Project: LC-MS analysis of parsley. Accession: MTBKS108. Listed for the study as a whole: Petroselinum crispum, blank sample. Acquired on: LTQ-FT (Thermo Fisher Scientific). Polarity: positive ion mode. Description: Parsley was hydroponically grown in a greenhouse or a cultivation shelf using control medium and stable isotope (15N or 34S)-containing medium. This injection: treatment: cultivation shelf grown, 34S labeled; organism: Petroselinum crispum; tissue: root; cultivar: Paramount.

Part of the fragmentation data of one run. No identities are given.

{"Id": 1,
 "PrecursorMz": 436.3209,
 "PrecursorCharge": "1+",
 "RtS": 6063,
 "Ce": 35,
 "msms": [[391.3127, 100], [392.3304, 40]]}

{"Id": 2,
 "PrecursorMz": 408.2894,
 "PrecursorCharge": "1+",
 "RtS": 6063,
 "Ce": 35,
 "msms": [[390.4139, 100], [389.3611, 47], [377.3624, 44], [391.4176, 17], [349.0730, 15], [351.2648, 12], [195.0987, 9], [213.0638, 8], [380.2451, 7], [295.3256, 7], [362.3109, 7], [361.3029, 6], [283.3409, 6], [168.9854, 5]]}

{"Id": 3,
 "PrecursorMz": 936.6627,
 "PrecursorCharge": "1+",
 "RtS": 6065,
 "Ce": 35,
 "msms": [[918.7169, 100], [917.5785, 94], [892.2514, 60], [904.9444, 46], [903.9016, 43], [622.8121, 37], [781.7402, 33], [824.9966, 33], [890.5237, 31], [583.9120, 29], [880.5126, 28], [373.2876, 25], [773.8325, 25], [830.9808, 24]]}

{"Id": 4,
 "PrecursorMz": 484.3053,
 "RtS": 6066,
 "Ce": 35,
 "msms": [[466.3411, 100], [465.4393, 50], [283.1931, 31], [275.2105, 25], [284.2535, 20], [438.4264, 12], [467.3836, 11], [276.2933, 9], [439.3240, 7], [437.4420, 6], [343.3378, 6], [455.5547, 6], [407.2467, 5], [447.4899, 4]]}

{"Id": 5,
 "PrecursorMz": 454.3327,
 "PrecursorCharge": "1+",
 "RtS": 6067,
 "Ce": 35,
 "msms": [[409.2873, 100]]}

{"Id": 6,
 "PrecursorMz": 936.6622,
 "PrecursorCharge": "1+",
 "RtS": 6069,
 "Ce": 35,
 "msms": [[917.8519, 100], [919.1479, 77], [891.7183, 35], [655.4745, 33], [805.6346, 32], [573.7276, 31], [729.7545, 30], [568.5782, 29], [578.9960, 27], [532.2759, 26], [849.4651, 24], [901.9891, 23], [447.3113, 22], [737.8443, 21]]}

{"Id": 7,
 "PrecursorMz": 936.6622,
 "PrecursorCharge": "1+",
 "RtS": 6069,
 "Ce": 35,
 "msms": [[919.7908, 100], [918.9357, 56], [313.1564, 41], [417.1621, 41], [595.3331, 39], [577.6017, 33], [767.5911, 25], [904.0289, 25], [887.6044, 23], [891.6424, 21], [435.2621, 20], [832.6523, 19], [431.4641, 19], [920.6273, 18]]}

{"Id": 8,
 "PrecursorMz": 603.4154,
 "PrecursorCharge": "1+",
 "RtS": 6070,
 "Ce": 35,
 "msms": [[585.5767, 100], [584.5889, 48], [409.3597, 33], [586.6656, 17], [529.4461, 13], [543.6286, 9], [574.8043, 8], [526.5416, 8], [489.5373, 8], [479.2353, 8], [308.6832, 8], [477.6630, 8], [558.4423, 7], [460.0341, 7]]}

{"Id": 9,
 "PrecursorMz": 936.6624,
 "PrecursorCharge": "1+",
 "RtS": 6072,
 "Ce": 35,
 "msms": [[918.6180, 100], [920.0059, 89], [577.6360, 68], [313.3594, 58], [919.3051, 56], [595.3207, 46], [417.0797, 35], [561.4117, 34], [537.0783, 29], [884.0322, 29], [647.4431, 29], [875.8338, 28], [339.2849, 27], [791.9761, 26]]}

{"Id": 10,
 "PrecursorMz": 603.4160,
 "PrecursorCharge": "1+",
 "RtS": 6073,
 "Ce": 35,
 "msms": [[585.5407, 100], [584.5068, 60], [409.3625, 39], [586.6183, 21], [559.5666, 17], [345.3240, 16], [567.6273, 14], [545.5521, 12], [544.6182, 12], [557.8909, 11], [461.5126, 11], [476.6564, 10], [543.6478, 10], [408.3029, 10]]}

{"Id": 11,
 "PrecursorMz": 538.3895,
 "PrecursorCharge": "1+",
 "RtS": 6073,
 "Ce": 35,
 "msms": [[281.3477, 100], [299.2915, 25], [520.5927, 17], [519.5583, 15]]}

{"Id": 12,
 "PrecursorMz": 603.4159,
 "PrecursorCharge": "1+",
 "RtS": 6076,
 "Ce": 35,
 "msms": [[585.5207, 100], [409.3744, 49], [584.4614, 39], [345.4217, 27], [543.2994, 12], [586.4340, 11], [567.6651, 9], [341.0587, 9], [451.4581, 9], [568.6231, 7], [515.4045, 7], [545.4188, 7], [433.9623, 6], [566.6255, 6]]}

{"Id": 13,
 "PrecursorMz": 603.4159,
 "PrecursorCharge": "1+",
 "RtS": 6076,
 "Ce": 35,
 "msms": [[409.3484, 100], [585.5060, 68], [586.6656, 18], [345.4137, 16], [451.3239, 6], [410.4504, 6], [545.5942, 5], [575.4581, 5], [568.5369, 4], [557.5106, 4], [423.4330, 4], [587.4484, 4], [544.4838, 4], [559.7289, 3]]}

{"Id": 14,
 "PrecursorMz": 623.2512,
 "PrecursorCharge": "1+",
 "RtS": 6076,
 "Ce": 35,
 "msms": [[605.3577, 100], [545.3705, 7], [563.3806, 4], [562.4424, 4]]}

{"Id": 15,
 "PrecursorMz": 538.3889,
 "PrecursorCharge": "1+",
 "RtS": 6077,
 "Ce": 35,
 "msms": [[281.3121, 100], [299.3584, 23], [520.5449, 17], [519.5285, 16], [406.4399, 4], [521.6696, 3]]}

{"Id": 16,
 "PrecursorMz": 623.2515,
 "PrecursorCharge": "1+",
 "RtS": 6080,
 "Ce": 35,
 "msms": [[605.3493, 100], [545.4450, 6]]}

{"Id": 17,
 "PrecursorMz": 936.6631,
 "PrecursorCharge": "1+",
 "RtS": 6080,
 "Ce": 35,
 "msms": [[417.1489, 100], [920.7274, 64], [919.9700, 51], [433.2545, 47], [877.6887, 37], [596.7065, 34], [418.2275, 29], [698.8902, 29], [545.2191, 27], [685.6160, 25], [921.9764, 24], [838.2878, 21], [434.7584, 19], [447.0772, 17]]}

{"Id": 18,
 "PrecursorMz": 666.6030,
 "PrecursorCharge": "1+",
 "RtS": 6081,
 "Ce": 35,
 "msms": [[647.6667, 100], [648.5591, 77], [273.2123, 53], [631.8042, 47], [660.6480, 36], [637.2774, 34], [606.6625, 28], [418.3998, 25], [578.5099, 22], [287.3053, 22], [465.3276, 21], [649.7963, 21], [354.8049, 20], [351.3219, 19]]}

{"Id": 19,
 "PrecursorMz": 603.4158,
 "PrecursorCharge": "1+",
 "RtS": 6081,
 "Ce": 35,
 "msms": [[585.5533, 100], [409.2484, 75], [345.2968, 62], [451.3926, 41], [586.5550, 37], [452.4210, 15], [346.3687, 12], [410.5038, 10], [568.5283, 10], [587.6013, 9], [469.4445, 8], [557.4862, 7], [477.4197, 7], [286.1605, 7]]}

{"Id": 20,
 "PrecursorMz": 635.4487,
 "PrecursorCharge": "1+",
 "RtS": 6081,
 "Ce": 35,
 "msms": [[425.2907, 100], [616.5784, 18], [617.5912, 13], [603.5734, 8], [618.5478, 3]]}

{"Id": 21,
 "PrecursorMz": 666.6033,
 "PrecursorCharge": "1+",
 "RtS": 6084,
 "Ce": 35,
 "msms": [[647.8979, 100], [648.7452, 18], [596.1446, 15], [649.6475, 14], [311.2492, 11], [631.7867, 10], [352.1719, 10], [618.3961, 9], [630.7315, 8], [327.1406, 8], [526.4623, 8], [498.9362, 8], [398.4733, 7], [635.4957, 7]]}

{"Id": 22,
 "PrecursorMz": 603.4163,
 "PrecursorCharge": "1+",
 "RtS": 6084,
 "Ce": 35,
 "msms": [[585.4927, 100], [345.3777, 66], [409.2919, 56], [451.4075, 55], [586.5595, 36], [410.3889, 17], [452.4072, 16], [469.5376, 13], [346.4083, 12], [286.2449, 9], [568.5637, 7], [567.5519, 7], [468.8932, 6], [425.0892, 6]]}

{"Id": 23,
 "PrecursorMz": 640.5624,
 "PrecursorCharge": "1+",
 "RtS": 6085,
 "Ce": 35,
 "msms": [[621.6219, 100], [594.6290, 52], [622.6800, 51], [389.3505, 45], [282.3154, 44], [407.1428, 33], [611.6085, 26], [390.2004, 14], [369.3689, 14], [406.4230, 13], [387.2654, 11], [370.8111, 9], [388.4241, 9], [577.5832, 8]]}

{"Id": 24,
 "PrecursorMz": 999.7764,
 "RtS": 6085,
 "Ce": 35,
 "msms": [[981.9326, 100], [980.8981, 87], [954.1292, 30], [941.2195, 27], [747.7408, 17], [706.0949, 17], [963.2303, 16], [939.7839, 16], [375.1886, 14], [942.3247, 13], [922.8488, 13], [771.7351, 12], [683.7032, 12], [493.9143, 12]]}

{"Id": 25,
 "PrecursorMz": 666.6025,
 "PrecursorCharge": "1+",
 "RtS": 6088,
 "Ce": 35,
 "msms": [[647.8796, 100], [648.7553, 49], [623.7618, 23], [627.7267, 14], [579.3762, 13], [548.4691, 10], [624.6581, 10], [607.4346, 10], [620.3023, 9], [638.8759, 9], [436.4939, 8], [411.4247, 8], [650.4460, 8], [456.8855, 7]]}

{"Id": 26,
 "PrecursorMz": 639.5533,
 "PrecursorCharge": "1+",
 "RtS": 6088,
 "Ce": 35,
 "msms": [[621.6050, 100], [620.6518, 36], [389.2695, 36], [406.9897, 26], [371.3920, 22], [611.6783, 21], [369.4541, 8], [593.5680, 8], [579.5240, 7], [373.1851, 6], [406.2670, 6], [387.4303, 6], [589.4850, 5], [607.6035, 5]]}

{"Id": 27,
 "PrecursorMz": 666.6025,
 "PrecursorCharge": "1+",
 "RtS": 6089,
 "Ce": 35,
 "msms": [[649.7682, 100], [648.9881, 74], [639.7028, 48], [359.3297, 44], [317.1165, 41], [623.4771, 38], [509.1655, 34], [638.5754, 32], [451.3743, 30], [598.5038, 29], [593.6592, 28], [389.2767, 25], [483.4410, 24], [526.9653, 22]]}

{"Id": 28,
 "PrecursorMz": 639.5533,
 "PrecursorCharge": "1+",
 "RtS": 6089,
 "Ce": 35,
 "msms": [[621.5671, 100], [389.4576, 44], [622.6295, 40], [407.0420, 37], [611.5971, 24], [371.3235, 23], [612.6064, 14], [387.3009, 12], [372.3150, 10], [369.3736, 9], [390.4025, 9], [388.7243, 8], [249.1929, 7], [406.3401, 6]]}

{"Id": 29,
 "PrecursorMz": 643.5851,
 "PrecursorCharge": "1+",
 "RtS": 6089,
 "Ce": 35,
 "msms": [[624.8490, 100], [625.5583, 74], [597.0721, 56], [585.6275, 48], [415.3320, 34], [371.1224, 30], [583.5757, 24], [611.5258, 21], [555.4318, 21], [626.6746, 18], [615.6107, 17], [449.3374, 17], [221.1350, 16], [559.4028, 16]]}

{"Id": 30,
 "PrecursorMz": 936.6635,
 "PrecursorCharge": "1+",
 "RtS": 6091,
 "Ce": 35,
 "msms": [[917.7480, 100], [919.0031, 34], [705.3196, 31], [900.7261, 31], [806.4612, 29], [525.7851, 29], [405.6547, 27], [661.0917, 27], [683.8560, 25], [876.0348, 23], [891.9073, 23], [903.3187, 22], [859.0844, 20], [817.6225, 20]]}

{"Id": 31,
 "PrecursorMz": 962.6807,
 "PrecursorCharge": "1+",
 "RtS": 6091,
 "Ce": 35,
 "msms": [[943.7686, 100], [944.8151, 67], [898.8616, 29], [926.0128, 20], [625.6529, 18], [945.9412, 18], [631.8901, 17], [917.9014, 16], [718.8241, 16], [713.2553, 14], [850.0157, 14], [405.3704, 14], [731.5768, 13], [864.0056, 13]]}

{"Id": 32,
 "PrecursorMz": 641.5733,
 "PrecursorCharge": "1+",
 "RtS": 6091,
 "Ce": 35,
 "msms": [[625.5541, 100], [624.7314, 71], [614.6832, 25], [583.4276, 18], [596.7480, 15], [626.5623, 15], [432.7854, 13], [282.3417, 12], [599.7300, 12], [585.6583, 11], [597.4538, 10], [408.4531, 10], [598.5269, 10], [449.3387, 10]]}

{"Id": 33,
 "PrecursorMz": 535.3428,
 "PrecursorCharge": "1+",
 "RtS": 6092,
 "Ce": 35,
 "msms": [[517.4443, 100], [341.3813, 91], [207.0485, 51], [516.5404, 50], [519.4942, 34], [477.1320, 33], [475.0075, 28], [421.3605, 21], [307.0904, 21], [201.1914, 18], [175.8485, 18], [381.1774, 18], [507.1530, 18], [520.2840, 15]]}

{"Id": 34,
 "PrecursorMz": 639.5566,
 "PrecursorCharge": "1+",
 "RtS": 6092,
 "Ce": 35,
 "msms": [[621.6612, 100], [620.6937, 36], [611.6829, 30], [389.4514, 28], [371.4083, 16], [369.3507, 12], [579.5312, 10], [406.7411, 9], [388.6893, 6], [593.4196, 6], [407.3730, 4], [372.7816, 4], [386.2148, 4], [555.5411, 4]]}

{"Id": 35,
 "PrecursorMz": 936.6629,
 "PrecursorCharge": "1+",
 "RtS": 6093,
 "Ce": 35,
 "msms": [[917.7148, 100], [918.7882, 66], [919.4705, 30], [875.8278, 19], [723.2418, 18], [606.0427, 17], [735.0788, 15], [707.7252, 15], [603.1793, 14], [762.5979, 14], [577.7033, 13], [745.1935, 13], [784.0464, 12], [860.5696, 10]]}

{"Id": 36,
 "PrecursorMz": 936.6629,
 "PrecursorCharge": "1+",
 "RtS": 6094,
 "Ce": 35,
 "msms": [[417.3149, 100], [919.1024, 70], [723.4899, 35], [919.7742, 34], [877.8195, 30], [595.1462, 25], [431.0687, 25], [339.2703, 23], [905.5854, 22], [839.8028, 18], [807.7888, 17], [855.3427, 17], [901.4977, 16], [833.9223, 16]]}

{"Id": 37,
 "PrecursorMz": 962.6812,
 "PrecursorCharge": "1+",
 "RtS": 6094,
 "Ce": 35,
 "msms": [[943.8127, 100], [944.9160, 83], [631.1981, 34], [730.7491, 33], [800.4575, 32], [929.6345, 31], [662.8825, 29], [815.8748, 29], [648.6373, 28], [901.2707, 26], [683.5390, 25], [775.7750, 23], [573.5145, 22], [926.1066, 19]]}

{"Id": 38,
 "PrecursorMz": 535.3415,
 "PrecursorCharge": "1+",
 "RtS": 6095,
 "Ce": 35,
 "msms": [[517.4538, 100], [341.3704, 44], [507.1015, 33], [516.3787, 31], [381.2410, 23], [368.9912, 14], [489.4360, 14], [479.4771, 13], [477.3832, 12], [340.1107, 12], [476.2142, 11], [499.6508, 10], [518.5278, 10], [387.3589, 9]]}

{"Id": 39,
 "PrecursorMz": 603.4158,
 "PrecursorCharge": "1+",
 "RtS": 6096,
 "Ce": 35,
 "msms": [[585.5734, 100], [451.4590, 41], [584.7741, 25], [345.3503, 14], [286.1901, 11], [567.4827, 11], [205.1414, 8], [557.6379, 7], [586.6465, 7], [477.4573, 7], [312.3321, 7], [336.3450, 6], [374.3434, 6], [388.3042, 6]]}

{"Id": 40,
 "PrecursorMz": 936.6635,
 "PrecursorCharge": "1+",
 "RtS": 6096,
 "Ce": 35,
 "msms": [[917.5754, 100], [918.8381, 44], [918.2214, 38], [890.6025, 36], [847.8906, 32], [717.6163, 31], [736.0765, 31], [765.3141, 29], [762.4401, 28], [497.2881, 27], [854.9783, 22], [704.8228, 21], [458.7739, 20], [699.7697, 20]]}

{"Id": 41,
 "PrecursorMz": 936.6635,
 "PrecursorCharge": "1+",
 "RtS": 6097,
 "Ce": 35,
 "msms": [[919.8882, 100], [723.2124, 92], [919.1866, 87], [417.2195, 73], [595.4072, 55], [846.7783, 39], [757.1976, 35], [339.2514, 31], [434.9599, 31], [905.8091, 30], [877.7674, 29], [893.1764, 29], [837.8790, 29], [789.4407, 28]]}

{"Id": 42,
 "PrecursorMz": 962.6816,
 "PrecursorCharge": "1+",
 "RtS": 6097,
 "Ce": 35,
 "msms": [[943.8450, 100], [944.9785, 49], [672.4166, 18], [730.5770, 18], [862.8301, 17], [917.5287, 16], [927.0760, 16], [903.7631, 14], [815.7394, 13], [633.6287, 13], [643.8821, 12], [569.8010, 12], [925.8461, 12], [773.8771, 12]]}

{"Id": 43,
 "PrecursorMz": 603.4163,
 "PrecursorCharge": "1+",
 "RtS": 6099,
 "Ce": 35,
 "msms": [[585.5318, 100], [451.4141, 26], [584.4866, 16], [345.3332, 11], [425.4034, 10], [586.5178, 9], [433.2700, 9], [567.5132, 8], [409.3430, 7], [568.5925, 7], [526.6224, 7], [473.4389, 6], [205.2257, 6], [484.4078, 6]]}

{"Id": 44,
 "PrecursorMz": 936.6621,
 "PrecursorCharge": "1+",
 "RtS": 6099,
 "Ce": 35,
 "msms": [[918.8392, 100], [919.9567, 79], [724.0312, 55], [723.3953, 49], [685.6643, 49], [417.1859, 38], [449.2600, 37], [785.5663, 33], [577.4873, 33], [878.7752, 32], [591.2994, 32], [693.8124, 32], [680.7570, 29], [431.2659, 29]]}

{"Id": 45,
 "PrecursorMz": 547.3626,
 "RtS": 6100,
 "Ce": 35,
 "msms": [[529.4179, 100], [518.5375, 81], [489.5026, 34], [519.6346, 33], [487.2859, 30], [528.6121, 28], [500.8011, 21], [418.4459, 16], [501.6679, 15], [457.6557, 15], [530.3523, 14], [516.5170, 12], [483.4061, 12], [491.5661, 12]]}

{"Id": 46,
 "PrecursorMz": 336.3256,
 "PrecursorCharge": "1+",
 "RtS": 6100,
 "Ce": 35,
 "msms": [[319.3894, 100], [266.2433, 4], [280.2404, 4], [212.2239, 4], [135.1328, 3], [184.0690, 3], [252.2736, 3]]}

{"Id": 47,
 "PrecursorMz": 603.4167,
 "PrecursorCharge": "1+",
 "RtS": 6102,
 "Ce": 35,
 "msms": [[585.5656, 100], [451.4656, 19], [584.6437, 18], [286.0416, 16], [477.5640, 12], [345.3259, 11], [433.4094, 11], [449.3059, 11], [204.9586, 11], [567.5461, 10], [312.2771, 7], [557.6329, 6], [409.3073, 6], [328.3377, 6]]}

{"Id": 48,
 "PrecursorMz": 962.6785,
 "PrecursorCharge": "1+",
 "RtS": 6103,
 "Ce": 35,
 "msms": [[944.9400, 100], [903.0730, 38], [927.3040, 32], [575.6553, 31], [888.8976, 31], [945.8460, 29], [901.6376, 29], [930.7764, 28], [621.8356, 27], [899.6204, 23], [339.0851, 23], [496.6768, 23], [703.6459, 23], [589.7189, 23]]}

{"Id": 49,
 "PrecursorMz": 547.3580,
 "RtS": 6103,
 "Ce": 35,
 "msms": [[529.4543, 100], [518.5663, 90], [519.5852, 42], [528.4731, 34], [461.3488, 31], [510.7668, 20], [489.2731, 19], [488.4844, 16], [500.5643, 14], [511.4376, 13], [463.5683, 12], [407.4025, 12], [445.6805, 12], [530.4850, 11]]}

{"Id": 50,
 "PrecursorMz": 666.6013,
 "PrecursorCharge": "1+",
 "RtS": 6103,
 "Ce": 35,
 "msms": [[649.3964, 100], [648.6210, 56], [323.1616, 37], [623.6959, 29], [535.6812, 26], [650.8852, 26], [344.2328, 19], [457.0511, 18], [415.2747, 18], [383.3343, 17], [442.4761, 16], [418.4362, 15], [590.6304, 14], [306.8320, 14]]}

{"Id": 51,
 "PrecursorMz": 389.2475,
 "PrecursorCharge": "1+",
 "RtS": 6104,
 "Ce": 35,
 "msms": [[359.2744, 100], [346.2568, 70], [275.1938, 65], [347.3272, 57], [361.3235, 55], [249.2350, 52], [371.3473, 49], [259.1740, 42], [287.2592, 42], [300.2742, 42], [345.2187, 29], [343.3711, 28], [247.1047, 27], [231.2141, 25]]}

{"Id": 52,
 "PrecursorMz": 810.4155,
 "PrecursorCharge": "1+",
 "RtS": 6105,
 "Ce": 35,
 "msms": [[568.5278, 100], [567.8889, 31], [550.4343, 11], [735.5934, 9], [493.4910, 8], [791.8893, 8], [630.4406, 6], [492.8098, 6], [501.6118, 6], [580.3586, 6], [792.6428, 5], [422.3370, 5], [388.3928, 5], [560.4860, 4]]}

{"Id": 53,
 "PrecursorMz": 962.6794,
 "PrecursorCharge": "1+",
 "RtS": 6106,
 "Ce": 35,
 "msms": [[945.0956, 100], [339.3918, 41], [603.4643, 26], [621.7077, 23], [862.0577, 20], [948.3157, 17], [519.6145, 15], [947.0128, 15], [801.2214, 14], [899.8325, 14], [945.9976, 14], [853.7224, 13], [681.8631, 13], [533.4128, 13]]}

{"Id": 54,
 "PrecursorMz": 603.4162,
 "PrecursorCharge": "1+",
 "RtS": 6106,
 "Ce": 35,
 "msms": [[585.4561, 100], [409.3172, 54], [586.5214, 39], [410.3767, 10], [343.3088, 9], [345.3619, 9], [567.6016, 7], [568.5870, 6], [429.4380, 6], [286.3233, 6], [451.3897, 6], [477.4094, 5], [205.1823, 5], [265.2998, 4]]}

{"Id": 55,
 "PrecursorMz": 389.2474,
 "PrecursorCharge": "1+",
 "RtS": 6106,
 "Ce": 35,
 "msms": [[359.4181, 100], [275.1795, 75], [346.2822, 63], [287.2499, 58], [371.3304, 50], [259.2577, 48], [249.1562, 45], [347.3275, 45], [361.3381, 40], [247.2400, 34], [343.3484, 31], [261.1488, 28], [300.2761, 28], [329.3296, 27]]}

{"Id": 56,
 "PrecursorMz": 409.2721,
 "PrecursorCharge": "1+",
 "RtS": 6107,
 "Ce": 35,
 "msms": [[391.3665, 100], [243.0639, 36], [392.3413, 31], [363.3235, 14], [364.2701, 13], [225.2441, 11], [380.4394, 10], [377.3667, 10], [381.4434, 8], [349.3201, 8], [362.3236, 8], [373.4059, 8], [277.1995, 7], [351.3690, 7]]}

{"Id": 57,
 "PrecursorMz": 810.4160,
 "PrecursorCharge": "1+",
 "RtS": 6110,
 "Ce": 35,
 "msms": [[568.3152, 100], [493.3590, 11], [735.5593, 7], [580.4354, 5], [550.3442, 5], [388.1766, 4], [792.6375, 3], [501.4627, 3]]}

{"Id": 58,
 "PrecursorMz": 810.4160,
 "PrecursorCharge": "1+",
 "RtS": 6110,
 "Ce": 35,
 "msms": [[568.3659, 100], [569.4675, 20], [493.2977, 10], [735.4199, 7], [792.5437, 5], [388.2443, 5], [580.3345, 5], [550.3542, 4], [551.4138, 4], [431.4270, 3]]}

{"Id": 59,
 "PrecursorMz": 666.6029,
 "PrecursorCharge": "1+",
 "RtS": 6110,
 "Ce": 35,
 "msms": [[648.6316, 100], [647.5109, 47], [649.5898, 30], [513.0777, 19], [610.3286, 17], [650.6807, 17], [488.5245, 12], [609.5992, 10], [586.6838, 10], [560.7716, 9], [624.9102, 9], [462.4721, 8], [606.5334, 8], [424.4792, 7]]}

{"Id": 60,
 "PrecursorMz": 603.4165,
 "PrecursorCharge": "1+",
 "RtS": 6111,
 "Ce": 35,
 "msms": [[585.4802, 100], [409.3770, 50], [586.5898, 18], [451.4423, 10], [571.4720, 6], [567.4025, 5], [433.4070, 5], [543.4301, 5], [265.2581, 4], [568.5148, 4], [286.0494, 4], [247.3008, 4], [345.3620, 4], [572.4388, 4]]}

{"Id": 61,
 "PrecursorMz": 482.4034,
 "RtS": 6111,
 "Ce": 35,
 "msms": [[465.3144, 100], [283.1656, 68], [464.4549, 15]]}

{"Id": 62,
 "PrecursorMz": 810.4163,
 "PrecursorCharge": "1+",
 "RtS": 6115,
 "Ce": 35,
 "msms": [[568.3414, 100], [493.2939, 11], [735.5049, 9], [550.2851, 8], [580.2857, 5], [792.6753, 4], [388.3707, 4], [431.3861, 4], [501.5296, 4], [560.5750, 3]]}

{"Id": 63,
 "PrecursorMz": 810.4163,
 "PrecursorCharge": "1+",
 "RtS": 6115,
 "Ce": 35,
 "msms": [[568.3827, 100], [569.3719, 26], [493.3154, 9], [735.4855, 8], [550.3889, 6], [388.3463, 5], [792.5519, 5], [580.4167, 4], [501.4506, 3], [736.4642, 3]]}

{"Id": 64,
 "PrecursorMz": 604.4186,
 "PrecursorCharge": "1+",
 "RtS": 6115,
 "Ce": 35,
 "msms": [[585.4941, 100], [409.3619, 51], [451.3378, 19], [586.5095, 16], [345.3239, 15], [568.5683, 7], [452.4841, 6], [567.5333, 5], [557.5558, 5], [545.6017, 4], [477.4566, 4], [410.4194, 4], [429.3797, 4], [502.4235, 3]]}

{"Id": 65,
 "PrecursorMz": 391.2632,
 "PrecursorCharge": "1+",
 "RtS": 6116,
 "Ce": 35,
 "msms": [[363.3243, 100], [373.3232, 58], [335.3030, 55], [199.0865, 13], [345.3781, 13], [355.2472, 9], [231.0697, 9], [225.1424, 7], [171.0836, 7], [159.0298, 7], [203.1858, 6], [307.2755, 6], [200.0908, 6], [213.1433, 6]]}

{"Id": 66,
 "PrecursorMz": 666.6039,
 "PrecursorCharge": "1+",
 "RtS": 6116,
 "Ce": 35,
 "msms": [[648.6526, 100], [649.6869, 71], [606.3265, 36], [639.4679, 35], [625.6120, 33], [647.7696, 30], [278.1856, 23], [553.5350, 20], [554.4224, 17], [638.8085, 15], [560.9849, 14], [542.8055, 14], [289.3590, 14], [595.1261, 13]]}

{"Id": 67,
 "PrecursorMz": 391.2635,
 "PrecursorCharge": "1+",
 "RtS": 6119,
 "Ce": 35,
 "msms": [[363.2852, 100], [335.3538, 65], [373.3207, 61], [199.1314, 14], [345.3644, 13], [355.3822, 12], [225.0931, 11], [231.1646, 8], [197.0716, 8], [171.0465, 8], [159.1275, 7], [307.3279, 7], [213.1504, 7], [293.2328, 6]]}

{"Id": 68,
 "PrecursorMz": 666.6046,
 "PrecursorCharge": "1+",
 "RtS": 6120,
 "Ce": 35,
 "msms": [[648.0970, 100], [638.4330, 97], [648.8030, 85], [610.0886, 30], [217.1709, 29], [623.2369, 27], [606.4255, 25], [625.0590, 25], [642.9451, 24], [595.9158, 19], [649.8121, 17], [582.2020, 16], [497.8640, 13], [509.4272, 13]]}

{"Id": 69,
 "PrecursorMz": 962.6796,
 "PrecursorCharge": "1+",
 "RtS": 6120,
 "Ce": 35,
 "msms": [[944.8283, 100], [943.8911, 79], [371.4135, 65], [832.6872, 48], [719.3166, 34], [945.7885, 30], [930.1983, 29], [555.5668, 29], [684.7599, 29], [931.1230, 27], [765.6822, 21], [535.3848, 19], [787.6949, 19], [556.3671, 18]]}

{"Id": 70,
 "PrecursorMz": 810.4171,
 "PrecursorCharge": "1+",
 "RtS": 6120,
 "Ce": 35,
 "msms": [[568.3597, 100], [569.3837, 25], [493.3056, 9], [735.4891, 7], [792.5375, 6], [550.3371, 5], [388.2702, 4], [580.4318, 4], [501.4602, 3]]}

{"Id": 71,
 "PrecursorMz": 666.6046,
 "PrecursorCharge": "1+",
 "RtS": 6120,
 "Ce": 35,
 "msms": [[649.7350, 100], [648.8856, 88], [639.6370, 81], [631.4897, 54], [609.5264, 51], [399.8209, 40], [607.7412, 39], [442.1776, 34], [621.5729, 33], [371.3575, 33], [415.2651, 32], [457.3812, 29], [623.9011, 27], [605.5876, 26]]}

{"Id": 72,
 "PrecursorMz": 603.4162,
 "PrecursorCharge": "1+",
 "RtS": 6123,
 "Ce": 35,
 "msms": [[585.4268, 100], [409.3737, 29], [451.3245, 11], [433.4257, 5], [286.2808, 4], [477.4946, 4], [205.0675, 3], [374.3386, 3], [567.5616, 3]]}

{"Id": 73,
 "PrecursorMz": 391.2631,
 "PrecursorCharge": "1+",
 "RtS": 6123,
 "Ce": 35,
 "msms": [[363.2643, 100], [373.3226, 65], [335.2894, 61], [355.3257, 14], [199.0720, 13], [345.2953, 11], [225.1222, 10], [231.0800, 9], [159.1064, 8], [203.1025, 8], [307.3508, 7], [279.0658, 7], [213.0589, 7], [293.2056, 7]]}

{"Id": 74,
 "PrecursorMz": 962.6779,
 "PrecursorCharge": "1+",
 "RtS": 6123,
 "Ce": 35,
 "msms": [[943.8501, 100], [944.7121, 98], [555.5589, 48], [719.6082, 41], [832.7360, 38], [371.3999, 29], [765.7896, 21], [631.6230, 21], [416.3965, 19], [926.0019, 19], [787.5760, 19], [901.3755, 17], [701.9630, 17], [833.7034, 16]]}

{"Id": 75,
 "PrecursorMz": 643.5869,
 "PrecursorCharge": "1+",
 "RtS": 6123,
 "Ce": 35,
 "msms": [[626.5766, 100], [625.0258, 86], [625.8922, 48], [597.0263, 38], [585.7474, 34], [514.4301, 19], [614.4568, 18], [615.4763, 16], [584.5609, 13], [505.2316, 13], [384.4754, 12], [599.5768, 11], [606.9962, 10], [491.4168, 10]]}

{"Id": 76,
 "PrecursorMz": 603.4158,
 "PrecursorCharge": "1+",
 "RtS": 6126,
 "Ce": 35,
 "msms": [[585.5223, 100], [409.2583, 23], [584.6960, 16], [345.3931, 10], [451.3560, 10], [477.4896, 6], [557.4590, 6], [425.3443, 5], [567.6541, 5], [586.5154, 4], [286.2775, 4], [374.2492, 4], [426.4215, 4], [449.5003, 4]]}

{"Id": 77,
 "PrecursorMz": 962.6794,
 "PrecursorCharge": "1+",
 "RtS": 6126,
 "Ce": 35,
 "msms": [[943.8174, 100], [555.5841, 62], [944.9996, 55], [833.7893, 44], [535.3784, 42], [719.4557, 41], [832.4909, 38], [945.9087, 31], [903.8120, 29], [765.6976, 28], [702.6524, 26], [797.9133, 24], [916.1044, 23], [747.5877, 23]]}

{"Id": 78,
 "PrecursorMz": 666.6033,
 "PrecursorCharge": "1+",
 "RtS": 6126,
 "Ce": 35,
 "msms": [[649.4594, 100], [648.5640, 59], [625.8989, 26], [496.8355, 25], [457.4061, 25], [607.7071, 24], [466.3129, 16], [498.8962, 15], [456.5066, 14], [595.6726, 14], [631.7180, 12], [363.3831, 12], [650.6963, 11], [639.3157, 11]]}

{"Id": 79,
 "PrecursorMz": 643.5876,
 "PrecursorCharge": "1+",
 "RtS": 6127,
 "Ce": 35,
 "msms": [[625.8293, 100], [624.9425, 73], [626.6513, 55], [596.7789, 32], [585.6705, 25], [583.6706, 25], [614.7090, 22], [612.4759, 22], [615.7296, 19], [491.3019, 19], [514.5013, 19], [597.7134, 17], [497.5846, 17], [282.2841, 15]]}

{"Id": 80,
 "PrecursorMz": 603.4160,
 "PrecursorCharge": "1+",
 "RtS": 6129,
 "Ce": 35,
 "msms": [[585.4854, 100], [584.6493, 16], [409.3873, 15], [451.3401, 12], [345.3310, 9], [425.3447, 9], [426.4235, 5], [567.5151, 5], [477.4890, 5], [557.4721, 4], [526.5688, 4], [449.5004, 4], [411.3929, 4], [328.2903, 4]]}

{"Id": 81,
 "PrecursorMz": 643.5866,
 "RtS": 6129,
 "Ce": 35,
 "msms": [[626.5438, 100], [624.8456, 96], [625.6279, 58], [585.6677, 33], [432.7842, 29], [597.1724, 27], [614.7890, 19], [514.2759, 15], [584.5046, 14], [615.5863, 13], [582.7700, 13], [430.3595, 12], [390.4259, 12], [381.2908, 12]]}

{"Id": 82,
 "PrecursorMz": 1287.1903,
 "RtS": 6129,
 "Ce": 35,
 "msms": [[1269.2670, 100], [709.4297, 54], [1257.1570, 44], [1227.0177, 38], [1252.2043, 36], [977.3384, 35], [1018.7457, 34], [1009.7089, 33], [1268.0924, 28], [770.5659, 21], [1016.5610, 20], [1254.8796, 17], [1241.0392, 17], [625.3392, 16]]}

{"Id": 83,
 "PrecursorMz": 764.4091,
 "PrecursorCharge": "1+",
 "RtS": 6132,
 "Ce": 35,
 "msms": [[392.2900, 100], [746.5940, 66], [612.3381, 65], [689.5837, 63], [518.3841, 48], [537.4393, 29], [461.3300, 23], [500.4467, 19], [688.6674, 18], [391.6514, 17], [643.6368, 17], [364.2618, 17], [661.5561, 16], [536.4691, 14]]}

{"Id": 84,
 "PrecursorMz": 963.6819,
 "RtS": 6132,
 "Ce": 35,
 "msms": [[944.8101, 100], [833.9990, 49], [901.2197, 34], [945.8206, 33], [863.9523, 26], [934.8330, 21], [400.6678, 21], [861.7590, 20], [633.4142, 20], [919.5327, 19], [355.4074, 18], [801.4932, 18], [809.7573, 16], [871.0269, 15]]}

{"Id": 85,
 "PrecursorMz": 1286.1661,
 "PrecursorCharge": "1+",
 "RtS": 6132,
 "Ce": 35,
 "msms": [[1269.2195, 100], [661.6283, 47], [1118.8407, 40], [1071.0693, 40], [1186.2623, 40], [527.3721, 39], [1255.2068, 38], [1015.6082, 34], [1040.9667, 31], [1105.9735, 30], [1212.8658, 29], [1093.2090, 29], [697.6967, 24], [580.6988, 21]]}

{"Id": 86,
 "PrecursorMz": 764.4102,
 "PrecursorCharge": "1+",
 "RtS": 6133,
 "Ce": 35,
 "msms": [[689.5395, 100], [392.2592, 97], [746.6210, 65], [612.4363, 61], [461.3846, 42], [518.3749, 36], [594.3612, 25], [671.3156, 24], [745.8354, 23], [364.3511, 21], [537.2623, 21], [500.4357, 16], [433.3620, 16], [393.3699, 15]]}

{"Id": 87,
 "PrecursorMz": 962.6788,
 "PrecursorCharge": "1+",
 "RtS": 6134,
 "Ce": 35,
 "msms": [[944.9077, 100], [945.7631, 66], [946.6302, 26], [899.7809, 23], [917.7877, 22], [403.4595, 21], [801.4893, 20], [895.8571, 19], [379.1985, 19], [888.3434, 19], [673.5646, 18], [935.1773, 18], [843.5025, 17], [271.1968, 16]]}

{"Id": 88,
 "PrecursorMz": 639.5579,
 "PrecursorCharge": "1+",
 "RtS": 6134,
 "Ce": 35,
 "msms": [[389.2797, 100], [621.5053, 96], [622.5565, 68], [611.5651, 61], [407.0842, 51], [371.2767, 34], [612.5193, 31], [594.7454, 30], [369.2912, 21], [623.5699, 16], [430.0446, 13], [390.4011, 12], [387.2816, 12], [372.0986, 11]]}

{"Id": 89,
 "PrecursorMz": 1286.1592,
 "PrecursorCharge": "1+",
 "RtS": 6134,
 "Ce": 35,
 "msms": [[1269.1760, 100], [554.5049, 61], [958.7412, 55], [1106.2915, 52], [1236.8716, 46], [1005.0786, 40], [657.9043, 40], [527.3712, 38], [778.9713, 37], [1226.6306, 28], [1195.1724, 22], [1093.4993, 21], [1268.0123, 20], [995.1887, 20]]}

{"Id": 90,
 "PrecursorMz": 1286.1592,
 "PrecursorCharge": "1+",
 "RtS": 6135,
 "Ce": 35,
 "msms": [[1268.0171, 100], [1137.9437, 24], [941.3409, 21], [867.6393, 20], [1146.2100, 19], [1227.3378, 18], [1114.0873, 17], [1092.1135, 17], [1170.0195, 17], [879.1321, 13], [640.3474, 12], [1200.8658, 12], [1063.8907, 12], [1214.0131, 11]]}

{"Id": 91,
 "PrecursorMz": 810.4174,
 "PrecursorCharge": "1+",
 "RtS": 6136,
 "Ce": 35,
 "msms": [[568.4013, 100], [735.6068, 13], [493.2921, 11], [567.4667, 8], [792.5655, 7], [388.3299, 6], [630.3679, 6], [550.4805, 5], [501.4351, 5], [580.3973, 5], [707.5535, 4], [791.6163, 3], [551.4333, 3]]}
